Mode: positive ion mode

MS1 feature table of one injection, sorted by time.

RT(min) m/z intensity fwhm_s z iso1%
1.93 179.127 5.1e3 3 2 27
1.94 298.116 1.7e4 2 - -
1.94 244.165 1.5e4 2 - -
1.94 357.247 9.8e3 3 - -
1.94 490.283 5.3e3 2 - -
1.94 207.639 4.9e3 2 - -
1.94 472.282 1.4e4 2 2 48
1.95 483.772 6.3e3 2 - -
1.96 401.212 8.0e3 2 1 25
1.96 240.102 2.2e4 2 - -
1.96 412.245 9.0e3 2 2 48
1.96 480.256 5.8e3 1 - -
1.97 342.165 3.2e4 2 1 17
1.97 250.093 2.4e4 2 - -
1.97 263.593 1.1e4 2 - -
1.97 136.062 8.2e3 3 - -
1.97 262.083 6.6e3 2 - -
1.98 305.085 3.1e4 2 1 11
1.98 310.127 1.8e4 3 1 16
1.98 328.138 7.5e3 3 - -
1.98 376.171 4.1e3 3 - -
1.99 509.221 8.1e3 2 2 52
1.99 265.076 7.9e3 2 - -
1.99 271.073 7.1e3 2 - -
1.99 282.119 6.8e3 2 - -
1.99 408.222 6.6e3 2 2 47
1.99 487.238 4.8e3 2 2 49
1.99 273.955 7.5e3 1 - -
1.99 265.080 6.8e3 2 - -
1.99 218.151 5.6e3 4 1 15
1.99 79.018 5.0e3 25 - -
2.00 368.143 6.7e3 3 - -
2.01 398.205 4.2e3 2 - -
2.01 546.807 6.7e3 2 - -
2.01 290.945 5.9e3 25 - -
2.02 88.952 2.7e4 2 - -
2.02 316.053 2.6e4 1 - -
2.02 198.940 1.7e4 1 - -
2.02 88.021 1.3e4 1 - -
2.02 188.918 1.2e4 1 - -
2.02 299.048 1.1e4 3 - -
2.02 350.834 9.1e3 2 - -
2.02 231.907 8.8e3 2 - -
2.02 77.037 8.3e3 1 - -
2.02 100.111 6.6e3 2 - -
2.02 420.248 4.8e3 2 - -
2.02 216.951 4.5e3 2 - -
2.02 86.096 4.4e3 2 - -
2.02 381.701 1.4e4 2 - -
2.03 203.032 4.4e3 17 - -
2.04 315.678 2.3e4 2 2 40
2.04 446.196 8.8e3 3 2 39
2.04 297.802 7.1e3 2 - -
2.04 314.140 6.8e3 2 - -
2.04 430.227 6.5e3 2 - -
2.04 298.040 6.3e3 9 1 15
2.04 394.215 4.6e3 3 - -
2.04 329.674 4.4e3 2 - -
2.04 334.649 4.2e3 1 - -
2.04 202.011 4.2e3 5 - -
2.04 160.987 1.2e4 193 - -
2.04 348.103 9.9e3 2 - -
2.04 407.687 6.8e3 2 - -
2.04 236.070 6.7e3 3 - -
2.05 187.098 3.1e4 2 2 22
2.05 390.211 1.8e4 2 1 21
2.05 247.128 1.6e4 2 - -
2.05 201.123 6.5e3 3 - -
2.05 257.979 5.4e3 6 - -
2.05 214.583 4.6e3 2 - -
2.06 472.240 1.2e4 2 - -
2.06 170.059 6.8e3 2 1 15
2.06 273.058 5.5e3 1 - -
2.06 137.045 4.5e3 3 - -
2.06 311.124 2.0e4 2 - -
2.07 358.696 2.8e4 2 2 34
2.07 502.248 6.2e3 2 1 24
2.07 218.151 5.6e3 3 - -
2.07 377.666 5.1e3 2 - -
2.07 70.013 5.0e3 119 - -
2.07 276.177 8.5e3 2 - -
2.08 395.904 1.4e4 2 3 71
2.08 360.200 7.8e3 3 3 68
2.08 118.122 5.5e3 21 - -
2.08 257.975 5.5e3 2 - -
2.08 272.933 5.5e3 5 - -
2.08 396.732 4.3e3 4 1 19
2.09 255.942 9.6e3 6 - -
2.10 255.945 1.1e4 8 - -
2.10 221.653 6.8e3 3 2 34
2.10 221.656 8.8e3 3 2 26
2.10 439.178 4.9e3 3 - -
2.11 272.936 5.2e3 3 - -
2.11 320.859 5.1e3 2 - -
2.11 481.243 5.0e3 2 3 54
2.11 150.049 5.4e3 2 - -
2.11 138.540 4.7e3 2 - -
2.11 129.537 4.6e3 2 - -
2.12 242.100 1.0e4 2 - -
2.12 298.042 5.9e3 10 - -
2.12 449.206 5.2e3 2 - -
2.13 367.704 8.8e3 2 - -
2.13 236.070 6.3e3 2 - -
2.13 382.159 4.5e3 2 - -
2.13 180.087 1.0e4 2 - -
2.13 367.955 6.1e3 2 - -
2.13 489.938 5.4e3 2 - -
2.13 350.085 4.3e3 2 - -
2.13 490.265 4.3e3 2 - -
2.13 189.123 4.2e3 2 - -
2.14 312.130 4.5e3 1 - -
2.14 299.189 4.2e3 2 - -
2.15 252.071 7.9e3 3 - -
2.15 456.245 6.6e3 3 1 20
2.15 204.133 5.6e3 2 - -
2.15 126.990 4.3e3 33 - -
2.15 407.220 4.1e3 2 - -
2.15 406.200 2.0e4 2 2 37
2.15 201.123 1.6e4 3 1 12
2.15 461.249 1.5e4 2 - -
2.15 390.212 1.2e4 2 1 26
2.15 425.178 7.0e3 1 2 54
2.15 283.788 6.2e3 2 - -
2.15 521.268 5.7e3 2 2 58
2.16 223.109 1.0e4 3 - -
2.16 347.850 8.4e3 2 3 56
2.16 185.023 6.6e3 69 - -
2.16 344.682 5.4e3 2 - -
2.16 223.105 1.1e4 2 - -
2.17 218.151 6.2e3 36 - -
2.17 330.166 5.7e3 2 - -
2.17 333.212 4.5e3 2 - -
2.17 260.199 4.3e3 2 - -
2.18 243.133 5.5e3 3 - -
2.18 272.933 5.4e3 8 - -
2.18 231.907 4.9e3 7 - -
2.18 128.019 1.3e4 222 - -
2.19 302.414 9.2e3 2 - -
2.19 139.018 8.5e3 126 - -
2.19 613.325 6.4e3 2 2 40
2.19 316.406 5.6e3 2 - -
2.19 306.917 5.6e3 2 2 27
2.19 390.542 4.6e3 2 - -
2.19 612.815 1.0e4 2 1 25
2.19 421.533 8.9e3 3 3 64
2.19 490.788 5.9e3 2 2 69
2.19 202.014 4.6e3 16 - -
2.19 368.205 4.6e3 3 - -
2.19 370.233 4.2e3 2 - -
2.19 236.999 4.1e3 5 - -
2.20 207.111 1.1e4 2 - -
2.20 257.979 5.8e3 4 - -
2.20 302.666 4.1e3 3 - -
2.20 384.558 4.1e3 2 - -
2.20 361.170 5.4e3 2 - -
2.21 374.199 6.3e3 2 - -
2.21 374.451 4.3e3 2 - -
2.21 543.277 8.4e3 2 1 35
2.21 200.602 5.0e3 2 - -
2.21 291.114 4.2e3 3 - -
2.22 203.065 9.5e3 2 - -
2.22 403.557 7.4e3 3 3 66
2.22 132.101 6.1e3 2 - -
2.22 402.187 5.1e3 2 - -
2.22 186.558 4.2e3 2 - -
2.22 593.327 1.5e4 2 - -
2.22 446.259 1.4e4 2 - -
2.22 254.135 1.3e4 3 - -
2.22 316.145 1.3e4 2 2 26
2.22 195.063 8.7e3 2 - -
2.22 173.081 7.9e3 2 - -
2.22 359.266 4.8e3 3 1 25
2.22 253.128 4.2e3 3 - -
2.23 472.753 1.5e4 3 2 51
2.23 373.202 7.4e3 2 2 32
2.23 185.165 7.0e3 3 - -
2.23 403.159 5.9e3 3 - -
2.23 630.346 3.2e4 2 1 26
2.23 256.459 2.8e4 2 3 37
2.23 356.205 2.3e4 2 2 39
2.23 472.758 1.5e4 3 2 49
2.23 213.160 1.5e4 2 - -
2.23 376.196 8.9e3 2 2 44
2.23 365.557 8.9e3 1 - -
2.23 409.720 7.8e3 2 2 47
2.23 409.969 7.3e3 2 - -
2.23 388.151 6.5e3 3 2 39
2.23 395.173 6.4e3 2 2 43
2.23 365.906 6.1e3 1 - -
2.23 334.649 6.0e3 2 - -
2.23 359.259 4.9e3 3 - -
2.24 302.195 2.9e4 2 - -
2.24 585.291 5.0e3 3 - -
2.24 485.357 6.8e3 2 1 25
2.24 504.281 5.7e3 2 - -
2.24 606.314 5.2e3 3 2 78
2.25 424.701 5.2e3 2 - -
2.26 586.339 2.9e4 2 2 53
2.26 266.648 2.5e4 2 - -
2.26 390.213 1.7e4 2 - -
2.26 532.287 1.7e4 2 1 29
2.26 285.622 1.4e4 2 - -
2.26 403.877 1.2e4 2 3 60
2.26 461.248 9.1e3 2 - -
2.26 536.801 8.5e3 2 - -
2.26 576.251 7.1e3 2 1 42
2.26 303.161 7.0e3 2 2 30
2.26 480.761 6.6e3 1 - -
2.26 605.306 5.4e3 2 2 53
2.26 270.191 4.2e3 3 - -
2.27 255.942 9.9e3 8 - -
2.27 451.267 5.4e3 2 - -
2.27 364.714 4.4e3 3 - -
2.28 330.824 8.8e3 2 3 50
2.28 495.731 7.1e3 2 2 53
2.28 477.766 7.0e3 2 - -
2.28 312.176 6.7e3 2 - -
2.28 502.251 5.4e3 2 - -
2.28 251.629 5.1e3 2 - -
2.28 428.258 4.7e3 3 - -
2.28 303.499 4.4e3 1 3 42
2.28 218.974 4.2e3 5 - -
2.28 523.684 8.8e3 2 - -
2.28 523.879 5.9e3 2 - -
2.29 523.479 6.2e3 3 - -
2.29 523.889 5.9e3 3 - -
2.29 446.259 2.0e4 3 1 23
2.29 255.945 1.1e4 25 - -
2.29 359.657 1.1e4 3 2 32
2.29 680.359 8.2e3 6 1 37
2.29 500.923 7.3e3 3 3 85
2.29 366.190 5.8e3 2 3 69
2.29 207.113 4.7e3 1 - -
2.29 304.198 4.6e3 3 2 27
2.29 235.106 4.2e3 8 - -
2.30 262.133 9.2e3 3 - -
2.30 392.957 8.5e3 2 - -
2.30 503.621 6.8e3 2 3 82
2.30 314.369 6.0e3 2 - -
2.30 230.141 5.0e3 3 - -
2.30 314.568 4.6e3 2 - -
2.30 236.999 4.1e3 6 - -
2.30 378.219 4.1e3 2 - -
2.30 142.976 2.3e4 24 - -
2.30 298.096 1.4e4 4 1 14
2.30 392.705 1.0e4 2 2 48
2.30 571.055 9.4e3 2 2 47
2.30 561.817 8.6e3 2 - -
2.30 561.567 8.3e3 2 2 64
2.30 543.803 8.3e3 2 - -
2.30 136.061 5.2e3 5 - -
2.30 546.300 5.0e3 2 - -
2.30 549.295 4.6e3 3 - -
2.30 277.103 4.1e3 3 - -
2.31 544.061 9.3e3 2 2 43
2.31 571.307 9.2e3 2 - -
2.31 570.808 6.7e3 2 - -
2.31 588.821 6.1e3 2 - -
2.31 724.736 4.7e3 2 3 133
2.31 375.189 1.6e4 3 - -
2.31 592.511 5.5e3 3 - -
2.31 394.228 5.3e3 3 - -
2.31 592.710 4.3e3 2 - -
2.31 566.257 4.2e3 2 - -
2.32 551.563 1.2e4 2 - -
2.32 551.309 8.4e3 2 2 93
2.32 393.971 6.0e3 2 - -
2.32 734.740 5.1e3 2 3 138
2.32 569.321 4.7e3 2 - -
2.32 524.958 4.4e3 2 3 90
2.32 537.787 7.0e3 2 2 63
2.32 334.139 5.9e3 2 - -
2.32 629.368 5.6e3 3 1 41
2.32 447.988 5.1e3 2 - -
2.32 571.909 4.5e3 3 - -
2.33 348.177 3.1e4 2 1 15
2.33 229.155 1.6e4 4 - -
2.33 346.223 1.3e4 2 - -
2.33 217.080 7.7e3 2 - -
2.33 615.131 5.7e3 2 - -
2.33 369.212 5.3e3 2 - -
2.33 243.184 2.6e4 2 2 27
2.33 160.075 1.2e4 2 - -
2.33 615.325 4.3e3 2 - -
2.34 227.078 3.3e4 1 - -
2.34 289.049 2.9e4 2 - -
2.34 142.065 2.7e4 2 - -
2.34 130.064 2.3e4 2 1 14
2.34 243.044 1.5e4 2 - -
2.34 622.083 1.3e4 2 - -
2.34 447.131 1.2e4 2 - -
2.34 306.040 1.2e4 2 - -
2.34 497.866 7.7e3 3 - -
2.34 373.001 7.6e3 2 - -
2.34 91.054 7.6e3 2 - -
2.34 498.267 7.1e3 2 - -
2.34 341.013 5.7e3 2 - -
2.34 586.298 4.3e3 3 2 56
2.34 261.143 2.8e4 2 - -
2.34 622.328 1.7e4 2 2 38
2.34 622.072 1.2e4 3 1 19
2.34 498.065 9.2e3 2 - -
2.34 389.207 8.3e3 3 - -
2.34 329.197 5.2e3 2 3 49
2.34 631.825 4.2e3 2 - -
2.34 302.080 4.1e3 2 - -
2.35 590.313 1.4e4 2 - -
2.35 416.749 9.6e3 2 - -
2.35 414.907 6.4e3 2 3 74
2.35 376.174 6.4e3 3 - -
2.35 366.519 6.3e3 2 3 41
2.35 548.775 5.8e3 3 2 79
2.35 474.752 5.7e3 2 - -
2.35 523.476 5.3e3 2 - -
2.35 472.252 5.1e3 2 - -
2.35 590.810 4.8e3 3 - -
2.35 318.166 4.8e3 4 - -
2.36 325.520 9.6e3 2 - -
2.36 708.359 8.9e3 2 2 45
2.36 654.342 8.0e3 2 2 40
2.36 590.561 7.8e3 2 - -
2.36 566.893 7.8e3 2 - -
2.36 487.773 7.5e3 2 - -
2.36 708.108 6.2e3 3 2 102
2.36 523.675 5.9e3 2 - -
2.36 654.090 5.6e3 3 2 99
2.36 472.452 5.2e3 2 - -
2.36 566.692 4.8e3 2 - -
2.36 523.873 4.8e3 2 - -
2.36 488.281 4.2e3 2 - -
2.37 708.368 9.1e3 3 2 44
2.37 567.091 6.2e3 2 - -
2.37 422.147 6.2e3 1 - -
2.37 640.084 5.7e3 2 2 39
2.37 639.834 5.3e3 2 2 85
2.37 805.338 4.7e3 2 1 47
2.37 512.271 4.2e3 3 - -
2.37 378.639 6.9e3 2 - -
2.37 405.606 6.8e3 2 - -
2.37 367.656 6.3e3 2 2 33
2.37 258.087 5.5e3 1 3 49
2.38 475.501 1.3e4 2 - -
2.38 410.227 1.0e4 2 2 48
2.38 221.169 8.3e3 2 - -
2.38 577.263 7.6e3 2 1 30
2.38 297.668 6.3e3 2 - -
2.38 379.638 4.4e3 3 - -
2.38 475.256 1.6e4 3 - -
2.38 633.334 1.1e4 2 3 108
2.38 441.330 1.1e4 2 1 24
2.38 304.187 7.7e3 3 - -
2.38 379.633 5.2e3 2 - -
2.38 484.742 5.1e3 2 - -
2.38 228.591 4.8e3 2 - -
2.38 484.992 4.6e3 2 - -
2.39 281.113 3.0e4 2 - -
2.39 475.507 1.7e4 3 - -
2.39 332.180 7.6e3 3 - -
2.39 718.040 7.1e3 2 3 109
2.39 658.837 6.7e3 3 2 72
2.39 418.230 5.6e3 2 - -
2.39 257.979 5.0e3 5 - -
2.39 114.091 4.2e3 3 - -
2.39 400.972 2.6e4 2 2 41
2.39 401.225 2.1e4 2 - -
2.39 532.779 1.5e4 3 - -
2.39 682.038 8.5e3 2 3 116
2.39 490.272 6.0e3 2 3 77
2.39 709.701 6.0e3 2 3 110
2.39 410.458 5.0e3 2 - -
2.39 236.070 4.6e3 13 - -
2.39 422.728 4.5e3 2 2 48
2.39 422.979 4.2e3 2 - -
2.40 532.532 1.3e4 2 2 70
2.40 507.519 7.7e3 3 2 33
2.40 507.268 6.9e3 3 2 60
2.40 546.938 5.8e3 2 3 93
2.40 563.305 4.2e3 2 3 84
2.40 437.261 1.3e4 2 2 47
2.40 692.042 9.6e3 2 3 98
2.40 443.237 6.9e3 4 2 56
2.40 590.982 6.5e3 2 3 59
2.40 564.545 5.0e3 2 - -
2.40 438.254 4.6e3 2 - -
2.40 493.264 4.5e3 2 2 44
2.40 493.012 4.2e3 2 2 65
2.40 618.565 4.1e3 3 - -
2.41 500.766 9.8e3 3 - -
2.41 564.792 9.4e3 3 2 36
2.41 565.044 7.5e3 2 - -
2.41 618.818 6.3e3 3 - -
2.41 667.355 5.7e3 3 - -
2.41 594.809 5.3e3 3 2 50
2.41 619.066 5.1e3 2 - -
2.41 573.308 4.2e3 3 2 54
2.41 561.286 4.1e3 2 2 81
2.41 590.302 1.5e4 3 - -
2.41 590.054 1.1e4 3 2 79
2.41 500.516 9.5e3 2 2 57
2.41 360.683 8.6e3 2 - -
